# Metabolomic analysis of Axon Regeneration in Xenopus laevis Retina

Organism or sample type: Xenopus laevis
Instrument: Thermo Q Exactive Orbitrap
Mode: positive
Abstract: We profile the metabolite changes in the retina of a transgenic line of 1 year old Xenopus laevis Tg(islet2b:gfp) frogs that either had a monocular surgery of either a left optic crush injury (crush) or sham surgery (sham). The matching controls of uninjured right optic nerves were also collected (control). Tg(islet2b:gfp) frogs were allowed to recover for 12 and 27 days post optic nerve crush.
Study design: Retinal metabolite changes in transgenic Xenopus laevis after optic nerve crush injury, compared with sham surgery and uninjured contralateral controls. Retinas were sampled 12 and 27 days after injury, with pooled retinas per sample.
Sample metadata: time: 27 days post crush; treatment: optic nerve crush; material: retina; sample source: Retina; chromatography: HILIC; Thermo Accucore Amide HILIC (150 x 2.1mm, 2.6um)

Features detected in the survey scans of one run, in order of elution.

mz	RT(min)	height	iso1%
834.598	4.04	3.0e5	54
123.079	4.06	3.0e6	-
202.179	4.06	2.9e6	-
82.053	4.06	2.6e6	-
118.123	4.06	1.9e6	-
279.092	4.08	1.3e6	-
545.341	4.08	1.1e6	19
269.087	4.08	8.0e5	-
154.072	4.08	3.4e5	-
153.060	4.08	3.2e5	-
480.307	4.08	2.8e5	-
761.586	4.08	2.8e5	-
203.183	4.09	1.8e6	-
82.053	4.11	3.3e6	6
141.138	4.16	1.5e6	-
86.097	4.16	1.3e6	-
105.042	4.16	1.0e6	-
332.330	4.16	9.9e5	-
414.335	4.16	7.8e5	-
304.299	4.16	7.2e5	-
115.123	4.16	6.0e5	-
300.325	4.16	3.9e5	-
153.090	4.18	1.2e6	-
71.024	4.18	5.5e5	-
138.066	4.20	1.1e6	-
137.045	4.20	9.8e5	6
72.081	4.20	3.8e5	-
102.091	4.22	2.5e6	6
97.076	4.22	8.1e5	-
760.583	4.22	5.8e5	-
324.150	4.22	3.5e5	-
210.133	4.25	3.0e6	-
203.183	4.29	2.7e6	5
337.145	4.29	1.5e6	21
111.092	4.29	1.5e6	6
246.206	4.29	1.4e6	14
626.391	4.29	1.2e6	38
295.128	4.29	1.1e6	-
88.076	4.29	1.0e6	-
86.097	4.29	8.5e5	7
296.209	4.29	8.2e5	11
155.087	4.29	7.1e5	-
254.159	4.29	7.0e5	-
256.299	4.29	6.7e5	-
580.406	4.29	6.1e5	23
168.113	4.29	5.7e5	-
117.113	4.29	5.5e5	-
298.309	4.29	5.3e5	-
732.551	4.29	4.9e5	-
322.240	4.29	4.6e5	-
141.102	4.29	4.6e5	-
115.087	4.29	3.8e5	-
554.391	4.29	3.7e5	-
136.050	4.29	3.7e5	-
572.297	4.29	3.5e5	28
182.128	4.29	3.4e5	-
552.375	4.29	3.4e5	30
210.109	4.29	3.1e5	-
170.128	4.29	3.1e5	-
139.123	4.29	3.0e5	-
153.102	4.29	2.8e5	-
100.087	4.30	2.0e6	5
84.058	4.34	7.1e5	-
82.048	4.36	5.3e5	-
101.071	4.36	3.1e5	-
102.091	4.37	2.1e6	-
74.060	4.37	3.4e5	-
122.081	4.37	3.0e5	-
124.082	4.37	2.9e5	-
79.990	4.37	2.7e5	-
129.102	4.39	7.7e5	-
806.567	4.39	3.4e5	-
120.055	4.41	3.0e5	-
138.066	4.43	1.2e6	-
95.024	4.43	5.2e5	-
72.081	4.43	5.0e5	-
91.113	4.43	4.0e5	-
96.064	4.44	5.5e5	-
101.071	4.46	3.5e5	-
74.061	4.46	3.3e5	-
88.076	4.51	3.2e6	4
97.076	4.51	6.4e5	-
237.030	4.51	2.8e5	-
129.102	4.53	1.0e6	-
196.003	4.53	8.8e5	7
241.049	4.53	8.1e5	-
222.169	4.53	7.5e5	10
84.058	4.53	7.0e5	-
278.066	4.53	5.2e5	39
130.159	4.53	3.9e5	-
195.122	4.53	3.7e5	-
205.079	4.53	3.6e5	-
181.028	4.53	3.5e5	-
243.182	4.53	3.4e5	34
251.184	4.53	2.8e5	14
222.054	4.53	2.8e5	-
97.040	4.55	2.7e6	5
323.224	4.55	1.2e6	-
208.117	4.55	5.3e5	-
212.149	4.55	5.1e5	-
